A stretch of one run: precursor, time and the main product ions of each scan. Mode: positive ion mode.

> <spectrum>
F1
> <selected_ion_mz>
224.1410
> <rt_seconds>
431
mz	Int.
79.055	0.108
93.070	0.243
101.949	0.107
121.065	0.234
165.056	1.000
166.057	0.103

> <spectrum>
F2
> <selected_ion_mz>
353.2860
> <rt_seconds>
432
mz	Int.
95.086	0.094
109.102	0.102
121.102	0.106
123.118	0.095
135.117	0.129
149.133	0.116
173.134	0.106
243.211	0.217
261.222	1.000
262.225	0.221

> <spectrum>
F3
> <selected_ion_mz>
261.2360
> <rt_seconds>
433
mz	Int.
81.071	0.326
93.070	0.443
107.087	0.413
121.102	0.726
135.117	0.897
136.931	0.351
149.133	0.664
161.133	0.328
163.149	0.527
243.211	1.000

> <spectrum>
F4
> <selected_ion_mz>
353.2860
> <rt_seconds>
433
mz	Int.
95.086	0.107
121.102	0.114
123.118	0.099
135.118	0.107
163.149	0.099
187.148	0.092
243.211	0.246
261.222	1.000
262.225	0.202
335.259	0.090

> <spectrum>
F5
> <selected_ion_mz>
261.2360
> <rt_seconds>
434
mz	Int.
107.082	0.076
121.098	0.170
135.117	0.079
136.932	1.000
149.134	0.193
159.120	0.074
161.132	0.108
163.149	0.131
187.148	0.106
243.213	0.348

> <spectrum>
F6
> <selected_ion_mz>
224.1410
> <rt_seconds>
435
mz	Int.
60.077	0.052
79.056	0.076
93.070	0.404
101.947	0.040
101.955	0.042
121.066	0.304
165.055	1.000
166.060	0.087

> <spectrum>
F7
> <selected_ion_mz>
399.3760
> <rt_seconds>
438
mz	Int.
283.264	0.112
296.296	1.000
297.299	0.228

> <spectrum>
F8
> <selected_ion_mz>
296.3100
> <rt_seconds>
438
mz	Int.
95.086	0.489
96.086	0.344
109.104	0.389
132.094	0.376
136.924	0.389
216.900	0.383
239.233	0.576
256.263	1.000
279.222	0.376
280.226	0.341

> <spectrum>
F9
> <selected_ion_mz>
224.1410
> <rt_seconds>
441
mz	Int.
79.055	0.075
93.071	0.253
101.949	0.118
121.066	0.258
165.056	1.000
166.059	0.122

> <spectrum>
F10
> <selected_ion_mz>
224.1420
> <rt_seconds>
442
mz	Int.
79.056	0.048
91.055	0.046
93.070	0.273
101.950	0.086
121.065	0.316
165.055	1.000
166.059	0.117
182.963	0.045

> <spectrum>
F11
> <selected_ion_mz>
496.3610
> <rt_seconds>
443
mz	Int.
104.108	0.675
184.074	1.000
185.077	0.048
233.156	0.118
258.111	0.041
478.331	0.268
479.331	0.079

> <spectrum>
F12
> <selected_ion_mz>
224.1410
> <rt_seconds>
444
mz	Int.
58.063	0.050
79.054	0.093
93.070	0.362
100.112	0.050
101.952	0.084
119.050	0.041
121.066	0.395
137.965	0.040
165.054	1.000
166.059	0.113

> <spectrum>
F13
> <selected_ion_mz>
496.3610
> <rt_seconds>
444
mz	Int.
104.108	0.621
184.074	1.000
185.077	0.069
478.330	0.255
479.335	0.067

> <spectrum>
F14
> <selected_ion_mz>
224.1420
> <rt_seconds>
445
mz	Int.
58.065	0.068
60.081	0.052
79.055	0.136
93.070	0.369
94.075	0.077
100.113	0.068
101.951	0.130
121.064	0.393
165.055	1.000
166.057	0.081

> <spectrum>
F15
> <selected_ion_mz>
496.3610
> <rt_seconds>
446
mz	Int.
104.108	0.630
184.074	1.000
478.329	0.265

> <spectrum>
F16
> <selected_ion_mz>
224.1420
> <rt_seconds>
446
mz	Int.
79.056	0.087
93.070	0.275
101.951	0.111
119.051	0.043
121.066	0.178
165.057	1.000
166.059	0.097

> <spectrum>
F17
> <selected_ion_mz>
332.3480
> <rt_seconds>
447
mz	Int.
58.066	0.046
91.053	0.383
234.870	0.051
240.268	1.000
241.271	0.118
252.879	0.343

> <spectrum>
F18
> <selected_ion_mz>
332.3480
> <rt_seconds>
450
mz	Int.
91.055	0.567
234.869	0.068
240.269	1.000
241.271	0.212
252.879	0.449

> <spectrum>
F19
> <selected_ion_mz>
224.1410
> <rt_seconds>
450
mz	Int.
79.055	0.071
93.070	0.341
100.111	0.042
101.952	0.121
119.049	0.045
121.066	0.226
165.055	1.000
166.059	0.124

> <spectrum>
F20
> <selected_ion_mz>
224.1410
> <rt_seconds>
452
mz	Int.
79.055	0.116
93.071	0.480
95.084	0.049
100.113	0.078
101.950	0.133
121.066	0.349
137.966	0.079
143.121	0.059
165.055	1.000
166.058	0.094

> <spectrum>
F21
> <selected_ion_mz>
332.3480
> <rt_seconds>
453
mz	Int.
91.054	0.342
91.062	0.058
234.869	0.052
240.270	1.000
241.267	0.121
241.279	0.074
252.880	0.438

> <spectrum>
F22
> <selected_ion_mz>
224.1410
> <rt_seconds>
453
mz	Int.
58.066	0.049
79.055	0.053
93.071	0.258
99.969	0.045
100.113	0.064
101.950	0.102
121.066	0.356
165.055	1.000
166.059	0.112
182.956	0.075

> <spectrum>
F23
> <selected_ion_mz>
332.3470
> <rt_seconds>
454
mz	Int.
91.055	0.532
133.102	0.057
234.869	0.125
240.269	1.000
241.270	0.083
250.883	0.063
252.883	0.646

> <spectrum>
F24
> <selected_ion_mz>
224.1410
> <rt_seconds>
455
mz	Int.
60.080	0.048
79.056	0.064
93.071	0.454
99.970	0.048
100.112	0.096
101.950	0.141
119.052	0.045
121.065	0.389
165.056	1.000
166.055	0.056

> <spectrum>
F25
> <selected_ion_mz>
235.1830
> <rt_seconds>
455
mz	Int.
138.066	0.071
154.903	0.116
177.922	0.086
179.106	1.000
180.109	0.167
195.092	0.074
195.931	0.394
197.926	0.114

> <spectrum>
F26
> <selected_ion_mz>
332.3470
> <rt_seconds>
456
mz	Int.
81.072	0.065
91.055	0.519
92.059	0.049
109.100	0.041
234.872	0.169
240.269	1.000
241.276	0.129
250.883	0.092
252.881	0.503

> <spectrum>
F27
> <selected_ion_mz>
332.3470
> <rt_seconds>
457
mz	Int.
89.059	0.085
91.055	0.576
111.077	0.082
133.087	0.060
234.868	0.274
234.882	0.060
240.269	1.000
241.271	0.150
249.874	0.059
252.879	0.672

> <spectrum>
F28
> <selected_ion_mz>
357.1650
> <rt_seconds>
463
mz	Int.
88.024	0.306
97.104	0.359
150.141	0.313
204.085	0.384
237.114	0.313
246.228	0.359
296.289	0.329
317.210	1.000
319.241	0.300
338.269	0.320

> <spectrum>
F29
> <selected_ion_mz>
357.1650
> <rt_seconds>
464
mz	Int.
71.079	0.342
88.022	0.331
161.004	1.000
187.116	0.597
201.162	0.324
234.915	0.408
263.161	0.342
315.227	0.358
316.929	0.383
317.208	0.893

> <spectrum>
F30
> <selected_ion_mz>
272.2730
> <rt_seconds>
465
mz	Int.
62.060	0.991
67.056	0.155
85.100	0.135
95.087	0.176
109.101	0.259
193.933	0.108
211.204	0.138
254.247	0.182
255.233	1.000
256.234	0.180

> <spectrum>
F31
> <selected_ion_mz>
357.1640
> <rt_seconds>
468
mz	Int.
103.056	0.212
168.080	0.146
197.076	0.245
234.907	0.276
236.864	0.173
268.295	0.258
296.294	0.211
317.207	1.000
318.209	0.317
319.222	0.211

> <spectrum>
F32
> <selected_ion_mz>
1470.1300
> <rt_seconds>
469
mz	Int.
133.061	0.251
280.128	1.000
396.057	0.192
427.202	0.299
707.318	0.185
1357.698	0.276
1358.180	0.235
1414.231	0.365
1414.731	0.289
1415.236	0.196

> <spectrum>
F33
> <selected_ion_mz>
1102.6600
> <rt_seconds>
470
mz	Int.
133.059	0.773
254.114	0.776
280.128	1.000
341.136	0.720
427.191	0.535
455.186	0.930
529.388	0.634
710.365	0.606
937.194	0.724
1018.811	0.583

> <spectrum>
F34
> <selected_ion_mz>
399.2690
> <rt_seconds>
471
mz	Int.
57.070	0.059
83.086	0.130
101.096	0.220
143.011	0.095
199.074	1.000
200.077	0.056
243.098	0.054
299.162	0.490
300.166	0.069
357.147	0.100

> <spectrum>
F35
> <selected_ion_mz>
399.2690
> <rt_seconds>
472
mz	Int.
83.086	0.132
98.985	0.059
101.097	0.239
143.011	0.137
199.074	1.000
200.078	0.088
243.099	0.045
299.161	0.521
300.166	0.088
357.149	0.097

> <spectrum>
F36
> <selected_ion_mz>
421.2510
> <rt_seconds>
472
mz	Int.
146.983	0.311
203.047	0.144
221.056	0.164
321.144	1.000
322.148	0.171
341.170	0.057

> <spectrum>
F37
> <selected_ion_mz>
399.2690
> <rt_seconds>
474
mz	Int.
83.086	0.177
101.097	0.267
143.010	0.093
199.074	1.000
200.076	0.067
243.097	0.061
299.162	0.507
300.163	0.102
357.148	0.306
358.150	0.164

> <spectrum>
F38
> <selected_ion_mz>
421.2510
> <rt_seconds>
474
mz	Int.
71.087	0.091
105.070	0.088
146.982	0.485
177.107	0.087
203.046	0.133
221.056	0.125
321.145	1.000
322.154	0.170
341.167	0.208
343.132	0.148

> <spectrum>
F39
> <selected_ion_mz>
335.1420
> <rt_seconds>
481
mz	Int.
67.054	0.143
95.085	0.300
107.091	0.197
109.100	0.272
121.102	0.154
234.872	0.219
252.882	1.000
254.868	0.239
254.879	0.547
256.260	0.152

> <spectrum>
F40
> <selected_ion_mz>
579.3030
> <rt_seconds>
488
mz	Int.
301.140	0.055
353.266	1.000
354.270	0.231

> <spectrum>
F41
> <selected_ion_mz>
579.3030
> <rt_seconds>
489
mz	Int.
249.004	0.041
353.267	1.000
354.271	0.246

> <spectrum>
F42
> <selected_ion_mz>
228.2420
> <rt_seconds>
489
mz	Int.
57.069	0.151
74.061	0.182
83.087	0.359
88.076	1.000
95.084	0.187
102.091	0.639
107.084	0.201
116.105	0.332

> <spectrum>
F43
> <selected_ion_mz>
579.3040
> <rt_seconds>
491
mz	Int.
353.266	1.000
354.269	0.215

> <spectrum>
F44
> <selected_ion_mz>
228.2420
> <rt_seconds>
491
mz	Int.
88.075	0.881
95.087	0.675
99.047	0.418
102.092	0.866
109.102	0.682
126.127	0.455
144.139	0.418
174.128	1.000
187.918	0.541
189.935	0.829

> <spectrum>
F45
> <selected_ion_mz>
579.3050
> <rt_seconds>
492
mz	Int.
353.267	1.000
354.271	0.209

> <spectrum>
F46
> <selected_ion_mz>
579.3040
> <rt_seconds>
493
mz	Int.
353.266	1.000
354.269	0.224

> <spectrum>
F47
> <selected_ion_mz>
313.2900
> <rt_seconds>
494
mz	Int.
57.070	0.354
71.086	0.599
83.087	0.445
85.102	0.592
95.086	0.708
109.104	0.477
136.930	0.723
149.025	0.304
234.908	1.000
257.247	0.586

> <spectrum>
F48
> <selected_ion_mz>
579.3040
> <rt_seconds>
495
mz	Int.
341.052	0.045
353.266	1.000
354.269	0.221

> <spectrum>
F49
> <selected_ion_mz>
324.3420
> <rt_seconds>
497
mz	Int.
109.064	0.286
189.155	0.239
197.155	0.342
245.880	0.242
282.273	0.267
282.318	0.250
284.296	1.000
286.272	0.253
286.306	0.336
310.263	0.337

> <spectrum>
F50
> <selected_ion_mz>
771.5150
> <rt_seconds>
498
mz	Int.
184.074	1.000
195.007	0.274
575.508	0.308
609.450	0.507

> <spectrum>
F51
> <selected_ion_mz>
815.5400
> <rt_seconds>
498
mz	Int.
184.073	1.000

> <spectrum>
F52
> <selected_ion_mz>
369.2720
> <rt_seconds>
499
mz	Int.
228.140	0.047
229.097	0.381
230.099	0.053
271.144	1.000
272.148	0.178
313.192	0.619
314.195	0.128
327.207	0.424
328.210	0.094

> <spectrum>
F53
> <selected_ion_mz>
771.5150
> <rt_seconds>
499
mz	Int.
184.073	1.000
195.003	0.422
609.433	0.240
611.464	0.185
756.548	0.327

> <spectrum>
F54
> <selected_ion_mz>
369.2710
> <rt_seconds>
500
mz	Int.
228.139	0.052
229.099	0.363
230.101	0.049
268.262	0.043
271.144	1.000
272.147	0.171
313.191	0.624
314.195	0.158
327.207	0.417
328.210	0.100

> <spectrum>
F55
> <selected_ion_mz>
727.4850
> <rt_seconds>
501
mz	Int.
184.074	1.000

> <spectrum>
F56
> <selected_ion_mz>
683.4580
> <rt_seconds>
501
mz	Int.
184.074	1.000

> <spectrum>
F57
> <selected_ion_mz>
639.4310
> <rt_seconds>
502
mz	Int.
623.505	1.000
625.437	0.442

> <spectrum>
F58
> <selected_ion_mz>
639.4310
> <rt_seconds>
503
mz	Int.
89.061	0.678
133.087	1.000
335.256	0.820
623.505	0.757
625.427	0.980

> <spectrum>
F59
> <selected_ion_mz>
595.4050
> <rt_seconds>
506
mz	Int.
89.061	0.329
133.086	0.913
177.117	0.249
327.183	0.386
327.212	0.270
341.342	0.295
409.257	0.434
516.034	0.275
579.484	1.000
580.483	0.965

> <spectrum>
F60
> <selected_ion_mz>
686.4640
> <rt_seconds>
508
mz	Int.
184.074	1.000
185.080	0.055

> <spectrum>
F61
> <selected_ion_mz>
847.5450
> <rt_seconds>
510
mz	Int.
184.074	1.000
578.532	0.132

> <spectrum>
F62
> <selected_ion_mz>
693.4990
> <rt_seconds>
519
mz	Int.
335.260	0.176
371.166	0.254
475.342	0.143
499.378	0.146
517.390	1.000
533.393	0.138

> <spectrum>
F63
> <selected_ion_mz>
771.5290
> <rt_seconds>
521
mz	Int.
184.075	0.062
591.442	0.057
609.451	1.000
610.454	0.452
611.457	0.153

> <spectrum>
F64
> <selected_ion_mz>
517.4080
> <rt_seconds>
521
mz	Int.
241.144	0.107
259.204	0.088
261.222	0.119
335.261	0.107
425.342	0.130
426.342	0.079
499.380	0.488
500.380	0.145
501.357	1.000
502.361	0.290

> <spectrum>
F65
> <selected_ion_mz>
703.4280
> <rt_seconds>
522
mz	Int.
184.074	0.694
371.100	0.381
519.292	1.000

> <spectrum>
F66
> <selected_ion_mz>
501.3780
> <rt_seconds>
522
mz	Int.
121.102	1.000
122.104	0.302
139.111	0.559
261.224	0.825
391.296	0.380
409.309	0.873
410.314	0.319
445.333	0.288
483.344	0.858
484.354	0.341

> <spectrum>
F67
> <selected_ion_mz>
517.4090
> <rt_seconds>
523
mz	Int.
241.145	0.216
241.183	0.184
261.224	0.178
425.341	0.564
426.349	0.195
443.352	0.229
499.381	0.942
500.383	0.357
501.358	1.000
502.361	0.369

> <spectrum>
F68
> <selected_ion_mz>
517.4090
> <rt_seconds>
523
mz	Int.
121.102	0.150
241.143	0.177
261.222	0.170
335.258	0.172
425.341	0.504
443.350	0.228
499.379	0.681
500.379	0.275
501.358	1.000
502.360	0.340

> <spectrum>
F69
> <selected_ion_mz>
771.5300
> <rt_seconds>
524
mz	Int.
184.076	0.073
591.442	0.055
609.451	1.000
610.455	0.487
611.458	0.131

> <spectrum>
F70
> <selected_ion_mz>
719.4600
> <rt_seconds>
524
mz	Int.
425.217	0.972
441.204	0.606
519.287	1.000
549.490	0.816
697.653	0.472

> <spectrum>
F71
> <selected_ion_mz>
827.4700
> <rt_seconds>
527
mz	Int.
425.215	1.000
426.218	0.221
427.221	0.040

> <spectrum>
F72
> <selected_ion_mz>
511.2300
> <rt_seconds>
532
mz	Int.
165.846	0.164
329.208	0.292
339.290	1.000
340.291	0.360
371.163	0.380
372.159	0.185
413.262	0.136
475.282	0.270
481.329	0.227
495.346	0.249

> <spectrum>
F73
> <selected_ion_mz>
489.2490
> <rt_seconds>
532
mz	Int.
105.070	1.000
106.075	0.104
119.051	0.127

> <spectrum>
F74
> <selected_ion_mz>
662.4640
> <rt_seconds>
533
mz	Int.
184.074	1.000
185.077	0.062

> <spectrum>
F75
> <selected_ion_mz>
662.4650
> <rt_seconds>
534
mz	Int.
184.074	1.000
185.079	0.067

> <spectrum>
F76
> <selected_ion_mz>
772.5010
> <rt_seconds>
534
mz	Int.
184.073	1.000
277.178	0.289
609.459	0.215
610.445	0.180
613.446	0.941
614.452	0.261
631.457	0.684
632.457	0.221
754.465	0.443
755.475	0.152

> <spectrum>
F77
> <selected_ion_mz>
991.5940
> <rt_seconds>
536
mz	Int.
990.547	0.026
991.559	1.000
991.664	0.012

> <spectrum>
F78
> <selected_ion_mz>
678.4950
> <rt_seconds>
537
mz	Int.
184.074	1.000
185.079	0.048

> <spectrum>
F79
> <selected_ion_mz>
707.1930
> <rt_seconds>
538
mz	Int.
184.072	0.856
262.787	0.338
271.190	0.581
335.264	1.000
371.168	0.300
531.401	0.585

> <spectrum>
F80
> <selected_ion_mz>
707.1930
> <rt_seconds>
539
mz	Int.
184.073	1.000
271.197	0.351
335.256	0.661
357.062	0.176
371.170	0.175
432.089	0.184
531.401	0.250
705.506	0.374

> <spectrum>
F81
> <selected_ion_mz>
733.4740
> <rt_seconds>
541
mz	Int.
184.074	1.000
184.087	0.330
455.237	0.299

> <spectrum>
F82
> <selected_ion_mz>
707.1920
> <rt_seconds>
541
mz	Int.
184.076	1.000
531.404	0.538
705.520	0.550

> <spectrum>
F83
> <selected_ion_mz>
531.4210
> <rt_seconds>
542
mz	Int.
176.994	0.396
189.162	0.301
195.005	1.000
247.168	0.257
339.292	0.587
379.283	0.265
441.239	0.377
515.276	0.379
515.376	0.936
516.377	0.361

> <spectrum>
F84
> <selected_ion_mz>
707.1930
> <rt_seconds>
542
mz	Int.
184.075	1.000
432.086	0.271
705.501	0.637

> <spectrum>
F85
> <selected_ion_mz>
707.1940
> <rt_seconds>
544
mz	Int.
184.072	1.000
373.100	0.210

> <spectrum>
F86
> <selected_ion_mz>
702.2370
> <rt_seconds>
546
mz	Int.
223.065	0.292
297.084	0.214
355.071	0.839
356.071	0.268
371.101	1.000
372.103	0.334
373.100	0.240
429.090	0.572
430.088	0.274
445.121	0.414

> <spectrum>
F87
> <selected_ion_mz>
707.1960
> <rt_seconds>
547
mz	Int.
184.072	1.000

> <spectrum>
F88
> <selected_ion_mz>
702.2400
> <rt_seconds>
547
mz	Int.
223.065	0.373
341.018	0.220
355.070	0.903
356.070	0.322
371.102	1.000
372.102	0.403
373.099	0.241
429.089	0.583
430.088	0.239
445.119	0.410

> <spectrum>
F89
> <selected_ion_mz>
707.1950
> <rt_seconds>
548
mz	Int.
184.075	1.000
217.278	0.954
373.103	0.898

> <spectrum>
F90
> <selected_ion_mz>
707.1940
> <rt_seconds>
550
mz	Int.
184.075	1.000

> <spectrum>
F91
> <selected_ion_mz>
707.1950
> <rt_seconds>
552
mz	Int.
706.418	0.006
706.513	0.018
707.169	1.000
707.258	0.012
707.373	0.008
707.406	0.015
707.492	0.123
707.581	0.006

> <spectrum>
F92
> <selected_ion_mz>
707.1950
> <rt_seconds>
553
mz	Int.
706.429	0.009
706.509	0.018
707.079	0.007
707.169	1.000
707.249	0.011
707.402	0.026
707.492	0.077

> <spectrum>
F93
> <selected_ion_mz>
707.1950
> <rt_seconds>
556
mz	Int.
433.087	1.000

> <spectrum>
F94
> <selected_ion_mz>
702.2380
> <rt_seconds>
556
mz	Int.
223.064	0.309
297.083	0.268
341.018	0.257
355.070	0.823
356.071	0.282
371.102	1.000
372.103	0.369
429.089	0.593
430.089	0.242
445.120	0.366

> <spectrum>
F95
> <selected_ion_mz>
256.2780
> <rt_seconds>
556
mz	Int.
58.065	0.677
62.059	0.714
85.066	0.491
133.101	0.531
136.934	0.997
159.120	0.851
161.131	0.619
175.147	1.000
201.160	0.500
240.273	0.599

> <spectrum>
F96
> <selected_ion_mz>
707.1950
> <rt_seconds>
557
mz	Int.
373.102	1.000

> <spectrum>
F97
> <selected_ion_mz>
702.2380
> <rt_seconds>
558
mz	Int.
223.065	0.316
297.082	0.222
341.018	0.229
355.070	0.772
356.071	0.318
371.101	1.000
372.103	0.364
429.089	0.573
430.089	0.250
445.121	0.404

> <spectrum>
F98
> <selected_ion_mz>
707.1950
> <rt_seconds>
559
mz	Int.
706.512	0.009
707.169	1.000
707.249	0.018
707.352	0.008
707.392	0.015
707.494	0.035

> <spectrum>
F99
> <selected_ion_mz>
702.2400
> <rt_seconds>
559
mz	Int.
223.065	0.346
341.018	0.290
355.070	0.876
356.070	0.314
371.102	1.000
372.102	0.391
373.100	0.265
429.089	0.597
430.089	0.288
445.122	0.429

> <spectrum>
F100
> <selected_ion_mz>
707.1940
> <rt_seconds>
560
mz	Int.
373.097	1.000

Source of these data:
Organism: Camellia sinensis
Material: green tea
Study: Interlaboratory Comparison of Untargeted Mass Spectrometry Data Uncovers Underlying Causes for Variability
